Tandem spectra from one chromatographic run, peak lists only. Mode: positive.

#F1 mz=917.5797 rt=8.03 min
peak  Mass  rel. int. [%]
1  503.2427  23.7
2  517.2187  6.7
3  521.2560  13.6
4  547.2331  11.5
5  551.2659  80.5
6  552.2754  40.7
7  561.2065  5.3
8  565.2434  32.2
9  579.2614  68.8
10  580.2712  8.2
11  606.2441  16.9
12  607.2542  44.7
13  611.2507  4.4
14  621.2564  16.7
15  638.2720  8.8
16  639.2790  100.0
17  799.5528  8.5
18  830.5688  7.9
19  858.5643  6.7
20  885.5505  36.5
21  899.5298  6.1
22  917.5745  53.9

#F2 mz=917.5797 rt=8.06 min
peak  Mass  rel. int. [%]
1  480.2507  4.1
2  503.2423  20.8
3  517.2236  6.5
4  520.2478  4.7
5  521.2542  11.5
6  547.2325  9.7
7  551.2656  79.3
8  552.2748  40.3
9  565.2435  32.8
10  579.2610  57.7
11  580.2697  9.1
12  606.2459  15.8
13  607.2540  42.6
14  621.2484  13.8
15  638.2665  6.0
16  639.2795  100.0
17  799.5469  7.4
18  830.5668  7.9
19  858.5644  7.2
20  885.5494  34.9
21  899.5381  6.3
22  917.5721  52.4

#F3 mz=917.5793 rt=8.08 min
peak  Mass  rel. int. [%]
1  480.2530  4.5
2  503.2431  18.6
3  517.2227  6.5
4  520.2439  3.7
5  521.2549  11.8
6  547.2330  8.4
7  551.2657  76.1
8  552.2761  33.6
9  565.2432  28.1
10  579.2614  60.0
11  580.2701  8.5
12  606.2464  16.5
13  607.2544  40.1
14  621.2424  15.0
15  638.2731  7.4
16  639.2805  100.0
17  799.5519  8.4
18  830.5673  7.9
19  858.5608  4.1
20  885.5498  36.8
21  899.5382  4.3
22  917.5740  55.5

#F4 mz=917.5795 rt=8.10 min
peak  Mass  rel. int. [%]
1  480.2532  4.8
2  503.2430  20.1
3  517.2212  5.1
4  521.2549  11.1
5  547.2333  9.2
6  551.2654  75.6
7  552.2757  36.8
8  565.2434  31.0
9  579.2613  59.6
10  580.2700  9.7
11  595.2547  4.4
12  606.2466  15.4
13  607.2540  42.4
14  621.2509  12.8
15  638.2724  5.1
16  639.2801  100.0
17  799.5506  9.2
18  830.5708  7.3
19  858.5599  5.5
20  885.5498  35.4
21  899.5265  4.2
22  917.5736  49.0

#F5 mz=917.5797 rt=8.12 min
peak  Mass  rel. int. [%]
1  503.2430  18.7
2  517.2227  4.2
3  520.2464  3.6
4  521.2533  11.1
5  547.2337  9.4
6  551.2648  81.5
7  552.2745  42.3
8  561.2044  4.1
9  565.2431  28.0
10  579.2612  61.5
11  580.2725  8.1
12  606.2454  12.7
13  607.2543  42.7
14  621.2508  13.0
15  638.2723  5.9
16  639.2800  100.0
17  799.5454  8.1
18  830.5649  7.3
19  858.5600  5.3
20  885.5491  38.1
21  899.5300  5.5
22  917.5741  53.0

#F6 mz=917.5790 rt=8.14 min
peak  Mass  rel. int. [%]
1  480.2509  4.0
2  503.2427  21.0
3  520.2471  4.8
4  521.2537  12.1
5  547.2326  9.4
6  551.2648  78.8
7  552.2743  37.9
8  561.2112  3.9
9  565.2431  29.5
10  579.2604  59.2
11  580.2677  10.2
12  606.2452  14.5
13  607.2535  41.1
14  621.2556  13.0
15  638.2737  6.0
16  639.2801  100.0
17  799.5504  6.8
18  830.5690  7.7
19  858.5661  5.0
20  885.5508  36.4
21  899.5286  5.0
22  917.5720  48.8

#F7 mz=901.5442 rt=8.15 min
peak  Mass  rel. int. [%]
1  529.2220  4.5
2  545.2167  9.6
3  547.2323  8.1
4  563.2272  38.6
5  573.2110  5.7
6  589.2436  6.9
7  591.2203  8.1
8  595.2534  3.4
9  605.2380  29.9
10  607.2537  7.9
11  621.2319  3.0
12  622.2390  19.9
13  623.2479  100.0
14  841.5258  3.9
15  873.5492  5.9
16  883.5305  5.8
17  901.5414  65.8

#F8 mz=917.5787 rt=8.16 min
peak  Mass  rel. int. [%]
1  480.2533  4.1
2  503.2432  20.1
3  521.2537  13.0
4  535.2408  3.2
5  547.2348  7.6
6  551.2651  83.0
7  552.2751  36.4
8  561.2141  3.1
9  565.2438  30.9
10  579.2610  61.8
11  580.2697  8.6
12  595.2507  4.1
13  606.2457  15.1
14  607.2541  40.1
15  621.2617  13.9
16  638.2715  6.1
17  639.2803  100.0
18  799.5487  8.5
19  830.5704  7.4
20  858.5597  5.4
21  885.5499  35.1
22  917.5735  54.2

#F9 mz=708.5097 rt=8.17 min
peak  Mass  rel. int. [%]
1  439.2022  13.3
2  495.2650  90.8
3  551.3271  100.0
4  607.3899  93.9
5  663.4518  58.7

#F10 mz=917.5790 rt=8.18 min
peak  Mass  rel. int. [%]
1  480.2501  4.1
2  503.2418  19.0
3  517.2216  3.7
4  520.2443  4.0
5  521.2531  12.1
6  547.2308  8.0
7  551.2650  81.4
8  552.2744  40.4
9  565.2433  28.3
10  579.2606  58.3
11  580.2687  8.0
12  606.2460  17.8
13  607.2538  38.1
14  621.2567  13.1
15  638.2651  5.6
16  639.2805  100.0
17  799.5511  8.5
18  830.5665  8.3
19  858.5591  4.9
20  885.5500  36.8
21  899.5376  5.4
22  917.5723  52.4

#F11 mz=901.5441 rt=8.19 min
peak  Mass  rel. int. [%]
1  529.2225  4.8
2  545.2170  11.1
3  547.2319  8.6
4  562.2175  3.1
5  563.2274  42.8
6  573.2112  4.8
7  589.2435  6.7
8  591.2200  8.9
9  605.2379  31.6
10  607.2538  8.2
11  622.2391  18.9
12  623.2483  100.0
13  841.5214  3.7
14  873.5493  6.9
15  883.5342  6.0
16  901.5406  65.3

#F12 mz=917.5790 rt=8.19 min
peak  Mass  rel. int. [%]
1  480.2502  3.8
2  503.2424  19.2
3  517.2209  3.4
4  520.2433  3.7
5  521.2529  10.7
6  547.2321  7.2
7  551.2652  81.6
8  552.2751  42.1
9  565.2439  31.0
10  579.2612  53.6
11  580.2686  8.1
12  606.2462  15.9
13  607.2543  41.9
14  621.2558  13.6
15  638.2719  7.4
16  639.2801  100.0
17  799.5474  8.1
18  830.5671  6.8
19  858.5585  4.3
20  885.5503  34.7
21  899.5345  6.0
22  917.5726  53.5

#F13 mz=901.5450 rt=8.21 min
peak  Mass  rel. int. [%]
1  529.2227  5.0
2  545.2164  9.4
3  547.2326  8.4
4  563.2274  42.2
5  573.2125  5.7
6  589.2429  6.4
7  591.2210  8.9
8  595.2552  3.4
9  605.2379  32.3
10  607.2544  7.8
11  622.2396  20.2
12  623.2482  100.0
13  841.5228  4.1
14  873.5493  6.0
15  883.5310  5.8
16  901.5394  63.2

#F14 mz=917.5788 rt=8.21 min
peak  Mass  rel. int. [%]
1  503.2428  20.1
2  520.2487  4.1
3  521.2554  12.3
4  547.2339  10.0
5  551.2653  84.5
6  552.2753  38.1
7  561.2134  3.8
8  565.2436  29.2
9  579.2609  61.1
10  580.2694  8.3
11  595.2557  4.0
12  606.2448  13.9
13  607.2546  41.2
14  621.2600  13.7
15  638.2671  7.3
16  639.2804  100.0
17  799.5473  9.0
18  830.5663  7.4
19  858.5654  5.2
20  885.5508  37.7
21  899.5352  5.2
22  917.5719  51.3

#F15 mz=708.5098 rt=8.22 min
peak  Mass  rel. int. [%]
1  439.2016  11.7
2  495.2651  86.6
3  551.3275  100.0
4  607.3897  84.5
5  663.4520  58.8

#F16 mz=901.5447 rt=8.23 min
peak  Mass  rel. int. [%]
1  529.2227  5.0
2  545.2173  10.1
3  547.2320  8.2
4  563.2275  41.4
5  573.2121  5.1
6  589.2434  6.3
7  591.2201  9.9
8  605.2382  32.2
9  607.2544  7.3
10  622.2397  18.4
11  623.2484  100.0
12  841.5239  3.1
13  873.5500  7.0
14  883.5338  5.5
15  901.5394  66.2

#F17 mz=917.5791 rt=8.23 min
peak  Mass  rel. int. [%]
1  480.2517  4.5
2  503.2434  18.4
3  517.2235  5.3
4  521.2546  11.1
5  547.2322  9.2
6  551.2654  81.8
7  552.2759  38.9
8  565.2437  26.2
9  579.2618  56.9
10  580.2675  8.3
11  595.2552  3.9
12  606.2469  16.1
13  607.2543  41.1
14  621.2585  13.5
15  638.2656  5.2
16  639.2806  100.0
17  799.5509  8.0
18  830.5673  8.7
19  858.5632  4.0
20  885.5513  35.5
21  899.5347  4.4
22  917.5729  54.5

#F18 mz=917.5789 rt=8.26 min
peak  Mass  rel. int. [%]
1  480.2518  5.6
2  503.2434  20.4
3  517.2203  3.8
4  520.2475  4.0
5  521.2529  10.1
6  547.2320  9.1
7  551.2656  81.2
8  552.2747  40.7
9  565.2431  30.0
10  579.2612  58.8
11  580.2697  6.6
12  606.2462  17.4
13  607.2541  43.9
14  621.2568  13.0
15  638.2784  6.1
16  639.2806  100.0
17  799.5502  8.8
18  830.5665  7.9
19  858.5587  3.5
20  885.5502  32.7
21  899.5380  4.2
22  917.5714  51.9

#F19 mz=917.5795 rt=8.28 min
peak  Mass  rel. int. [%]
1  480.2519  4.4
2  503.2441  20.2
3  521.2543  11.6
4  547.2319  10.0
5  551.2652  87.3
6  552.2748  38.6
7  561.2109  4.0
8  565.2430  30.0
9  579.2608  59.2
10  580.2687  10.1
11  595.2552  4.3
12  606.2455  15.5
13  607.2544  39.7
14  621.2599  12.3
15  638.2748  6.3
16  639.2803  100.0
17  799.5509  8.3
18  830.5673  8.0
19  858.5579  5.1
20  885.5496  33.8
21  899.5447  4.5
22  917.5727  51.8

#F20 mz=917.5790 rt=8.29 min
peak  Mass  rel. int. [%]
1  480.2512  3.7
2  503.2437  19.8
3  517.2228  3.6
4  521.2540  11.2
5  547.2334  8.6
6  551.2652  93.1
7  552.2756  42.8
8  565.2434  30.5
9  579.2613  59.1
10  580.2699  7.5
11  595.2479  4.4
12  606.2466  13.9
13  607.2538  44.5
14  621.2511  14.1
15  638.2709  8.2
16  639.2802  100.0
17  799.5507  9.2
18  830.5707  7.2
19  858.5641  5.1
20  885.5515  36.9
21  899.5303  5.0
22  917.5714  51.9

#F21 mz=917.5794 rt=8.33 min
peak  Mass  rel. int. [%]
1  465.2282  3.8
2  480.2518  3.8
3  503.2443  21.6
4  517.2230  3.8
5  521.2547  11.6
6  547.2336  9.8
7  551.2657  82.4
8  552.2757  40.8
9  565.2437  31.2
10  579.2612  61.8
11  580.2679  9.8
12  595.2551  3.9
13  606.2459  15.9
14  607.2548  41.1
15  621.2558  13.7
16  638.2643  7.3
17  639.2805  100.0
18  799.5440  9.0
19  830.5674  7.4
20  885.5516  34.3
21  899.5394  5.0
22  917.5737  50.9

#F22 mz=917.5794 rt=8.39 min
peak  Mass  rel. int. [%]
1  480.2512  4.8
2  503.2434  21.0
3  517.2234  5.5
4  520.2467  4.7
5  521.2535  11.6
6  547.2332  8.0
7  551.2653  76.2
8  552.2749  37.9
9  565.2429  29.2
10  579.2609  61.5
11  580.2692  9.8
12  595.2521  4.6
13  606.2452  16.4
14  607.2547  39.4
15  621.2465  13.6
16  638.2749  8.2
17  639.2801  100.0
18  799.5486  9.9
19  830.5652  5.2
20  885.5501  34.4
21  899.5317  5.4
22  917.5719  46.6

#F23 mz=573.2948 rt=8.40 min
peak  Mass  rel. int. [%]
1  139.0388  5.2
2  415.1606  5.4
3  445.2113  16.2
4  447.1904  100.0
5  499.2220  4.9
6  541.2687  20.7
7  573.2950  22.3

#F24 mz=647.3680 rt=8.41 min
peak  Mass  rel. int. [%]
1  139.0388  4.9
2  228.1017  3.0
3  415.1616  10.1
4  433.1753  3.2
5  445.2115  11.9
6  447.1907  100.0
7  487.2581  4.7
8  489.2376  32.4
9  499.2220  3.8
10  541.2689  20.8
11  573.2952  13.4
12  615.3420  3.0

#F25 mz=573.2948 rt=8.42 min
peak  Mass  rel. int. [%]
1  95.0858  3.2
2  139.0388  5.0
3  415.1607  5.6
4  445.2113  16.1
5  447.1905  100.0
6  499.2222  4.5
7  541.2686  19.6
8  573.2952  23.3

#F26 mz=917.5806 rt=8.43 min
peak  Mass  rel. int. [%]
1  503.2426  16.8
2  517.2207  5.3
3  521.2552  10.1
4  547.2321  8.3
5  551.2661  68.7
6  552.2763  37.2
7  561.2089  5.3
8  565.2444  26.9
9  579.2616  55.1
10  580.2630  6.9
11  606.2465  14.0
12  607.2542  40.5
13  611.2462  6.1
14  621.2376  18.8
15  638.2729  8.4
16  639.2789  100.0
17  799.5527  7.4
18  830.5722  7.9
19  858.5519  5.2
20  885.5517  32.8
21  899.5383  5.3
22  917.5721  50.4

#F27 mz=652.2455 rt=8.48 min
peak  Mass  rel. int. [%]
1  198.9681  10.0
2  230.9944  4.1
3  233.0102  4.4
4  262.9297  11.6
5  265.9543  3.9
6  270.9568  5.4
7  280.9409  7.5
8  298.9513  22.6
9  312.9674  7.4
10  313.2729  100.0
11  329.1761  7.8
12  336.9670  12.7
13  354.9757  9.9
14  371.9823  4.4
15  372.9875  89.5
16  385.2025  18.9
17  385.9962  16.2
18  397.2020  3.5
19  472.1599  4.5
20  551.1981  3.5
21  593.2079  8.0
22  611.2178  40.5

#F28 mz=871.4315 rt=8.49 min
peak  Mass  rel. int. [%]
1  198.9689  9.2
2  262.9310  9.6
3  298.9509  26.4
4  312.9681  5.1
5  313.2730  66.9
6  333.1507  100.0
7  335.2576  41.7
8  336.9669  10.1
9  354.9771  21.9
10  372.9876  61.2
11  385.2031  5.8
12  407.1894  17.9
13  414.0118  4.6
14  533.2534  10.9
15  573.4914  5.6
16  592.2681  9.7
17  593.2005  6.9
18  593.2767  23.6
19  611.2151  41.2
20  615.1895  21.8
21  633.2004  31.4
22  871.4349  7.3

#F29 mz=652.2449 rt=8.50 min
peak  Mass  rel. int. [%]
1  198.9684  10.7
2  230.9946  6.2
3  233.0100  3.3
4  262.9305  10.9
5  270.9573  6.3
6  280.9411  10.0
7  298.9515  22.7
8  312.9666  6.6
9  313.2732  100.0
10  314.2762  3.2
11  329.1766  5.7
12  336.9663  15.8
13  347.1870  4.9
14  354.9765  10.1
15  371.9827  3.9
16  372.9879  95.3
17  385.2031  19.5
18  385.9946  7.9
19  414.0150  4.0
20  593.2052  7.6
21  611.2169  43.6
22  652.2407  3.3

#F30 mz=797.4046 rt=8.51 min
peak  Mass  rel. int. [%]
1  100.0721  3.6
2  133.8428  3.2
3  145.9934  3.4
4  226.9408  10.0
5  244.9520  3.1
6  282.9664  18.9
7  312.7876  3.5
8  333.1505  100.0
9  335.2569  3.5
10  378.0367  3.1
11  389.1757  11.2
12  445.1454  4.1
13  463.1531  14.4
14  469.1422  36.7
15  571.4752  6.7
16  599.5383  4.1
17  746.3442  5.9

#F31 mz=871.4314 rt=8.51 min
peak  Mass  rel. int. [%]
1  198.9686  7.8
2  262.9303  9.3
3  280.9405  4.6
4  298.9523  18.2
5  313.2728  55.8
6  333.1503  100.0
7  335.2578  37.1
8  336.9671  9.3
9  354.9780  23.7
10  372.9871  49.1
11  385.2040  9.9
12  407.1865  17.9
13  449.1973  4.6
14  533.2537  4.6
15  565.4588  4.0
16  593.1971  5.1
17  593.2780  9.4
18  611.2148  31.6
19  615.1937  20.6
20  633.2045  25.9
21  787.8660  5.0
22  831.7157  4.0

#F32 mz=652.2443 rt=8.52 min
peak  Mass  rel. int. [%]
1  138.0544  3.3
2  198.9681  8.3
3  230.9951  4.7
4  262.9301  11.2
5  270.9565  5.4
6  273.0057  3.2
7  280.9413  6.0
8  298.9514  20.6
9  312.9677  6.2
10  313.2730  100.0
11  329.1775  5.9
12  336.9661  14.8
13  354.9747  8.6
14  371.9805  4.2
15  372.9878  86.2
16  385.2033  16.5
17  385.9952  6.4
18  414.0138  5.9
19  472.1623  3.4
20  593.2070  8.4
21  611.2174  43.8

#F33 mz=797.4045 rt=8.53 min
peak  Mass  rel. int. [%]
1  92.8834  4.7
2  119.1505  4.5
3  139.1303  3.9
4  145.0167  4.5
5  159.1102  4.5
6  226.9393  10.1
7  282.9659  14.3
8  291.9460  4.3
9  331.1367  5.2
10  333.1505  100.0
11  335.2586  6.4
12  389.1741  7.6
13  445.1424  8.4
14  463.1534  19.3
15  469.1420  33.1
16  571.4734  14.7
17  670.4858  5.3

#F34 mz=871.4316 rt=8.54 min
peak  Mass  rel. int. [%]
1  73.0815  5.6
2  73.8846  6.5
3  198.9694  8.9
4  262.9299  7.2
5  280.9420  10.3
6  298.9512  24.5
7  313.2739  76.2
8  333.1505  100.0
9  335.2578  42.2
10  336.9674  17.4
11  354.9794  21.6
12  372.9876  67.5
13  407.1870  19.6
14  595.4932  7.1
15  611.2208  43.8
16  615.1879  28.7
17  633.1989  35.0

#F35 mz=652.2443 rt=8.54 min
peak  Mass  rel. int. [%]
1  198.9687  11.3
2  230.9943  4.7
3  262.9302  11.2
4  270.9551  5.2
5  280.9396  9.0
6  298.9508  22.3
7  312.9676  7.2
8  313.2361  4.8
9  313.2732  100.0
10  314.2776  3.6
11  318.9542  3.3
12  329.1770  6.3
13  336.9654  12.2
14  354.9772  9.0
15  371.9811  7.9
16  372.9877  90.4
17  385.2029  18.9
18  385.9965  4.4
19  472.1588  4.0
20  593.2068  8.2
21  611.2174  41.3

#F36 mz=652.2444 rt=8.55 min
peak  Mass  rel. int. [%]
1  198.9687  10.6
2  230.9951  4.2
3  262.9299  10.0
4  270.9561  4.6
5  280.9390  5.4
6  298.9514  21.8
7  312.9664  8.9
8  313.2732  100.0
9  329.1777  5.0
10  336.9671  18.9
11  354.9764  9.4
12  371.9799  7.5
13  372.9878  91.6
14  385.2036  18.3
15  408.8938  3.3
16  432.0639  3.6
17  453.2313  4.6
18  472.1589  3.7
19  593.2145  4.4
20  611.2155  42.4

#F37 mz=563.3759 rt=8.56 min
peak  Mass  rel. int. [%]
1  131.1062  4.7
2  177.0880  100.0
3  193.1198  15.5
4  207.0985  96.7
5  223.1299  48.5
6  251.1254  3.0
7  253.1405  69.7
8  283.1509  28.4
9  299.1814  4.4
10  329.1923  15.2
11  369.2236  3.9
12  530.4012  3.3

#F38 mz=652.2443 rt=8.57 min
peak  Mass  rel. int. [%]
1  67.0443  3.4
2  95.0434  4.3
3  194.8670  4.2
4  198.9687  13.3
5  230.9945  6.2
6  262.9312  7.8
7  273.0053  5.7
8  280.9421  6.4
9  298.9507  19.7
10  312.9673  13.2
11  313.2733  100.0
12  329.1763  6.9
13  336.9662  20.7
14  354.9764  10.4
15  372.9878  81.2
16  385.2021  17.9
17  385.9994  6.3
18  414.0156  6.3
19  554.5858  5.1
20  575.2003  5.3
21  593.2051  8.1
22  611.2172  49.5

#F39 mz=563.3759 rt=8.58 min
peak  Mass  rel. int. [%]
1  131.1067  5.4
2  177.0878  97.3
3  193.1192  11.3
4  207.0985  100.0
5  223.1295  44.7
6  253.1398  72.8
7  283.1501  18.7
8  299.1823  4.2
9  329.1925  10.8
10  369.2227  5.2

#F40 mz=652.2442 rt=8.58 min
peak  Mass  rel. int. [%]
1  65.0588  5.5
2  82.9155  7.7
3  163.8737  6.2
4  198.8579  5.9
5  198.9683  6.9
6  226.0408  5.6
7  243.2237  7.3
8  262.9305  8.2
9  270.9571  12.8
10  298.9517  15.6
11  312.9688  7.6
12  313.2731  99.0
13  329.1753  9.2
14  336.9674  20.4
15  354.9765  11.0
16  372.9878  100.0
17  385.2044  15.2
18  453.2396  6.2
19  600.9593  6.9
20  611.2165  41.6

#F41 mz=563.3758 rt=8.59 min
peak  Mass  rel. int. [%]
1  59.0499  5.8
2  82.9136  5.0
3  117.0007  4.1
4  131.1066  5.9
5  177.0880  93.5
6  193.1196  15.8
7  207.0984  100.0
8  210.2488  4.4
9  223.1296  55.2
10  228.0658  4.4
11  253.1403  74.1
12  283.1502  24.9
13  299.1824  6.2
14  312.9887  5.1
15  329.1912  19.1
16  369.2249  6.7
17  415.4648  4.8
18  506.5188  4.3
19  516.8273  4.4
20  546.9719  4.4

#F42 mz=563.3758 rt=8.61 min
peak  Mass  rel. int. [%]
1  65.0904  4.3
2  177.0880  92.0
3  183.0449  5.2
4  184.0641  5.2
5  193.1194  8.5
6  207.0985  100.0
7  223.1300  44.8
8  253.1399  80.4
9  283.1506  18.5
10  329.1927  13.7
11  379.4569  5.1
12  392.6794  5.1
13  533.1618  4.9
14  549.5546  6.7
15  553.8937  5.4

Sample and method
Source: Catharanthus roseus
MS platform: Orbitrap Fusion
Setting: botanical garden, adult live plants
Material: stem
Dataset: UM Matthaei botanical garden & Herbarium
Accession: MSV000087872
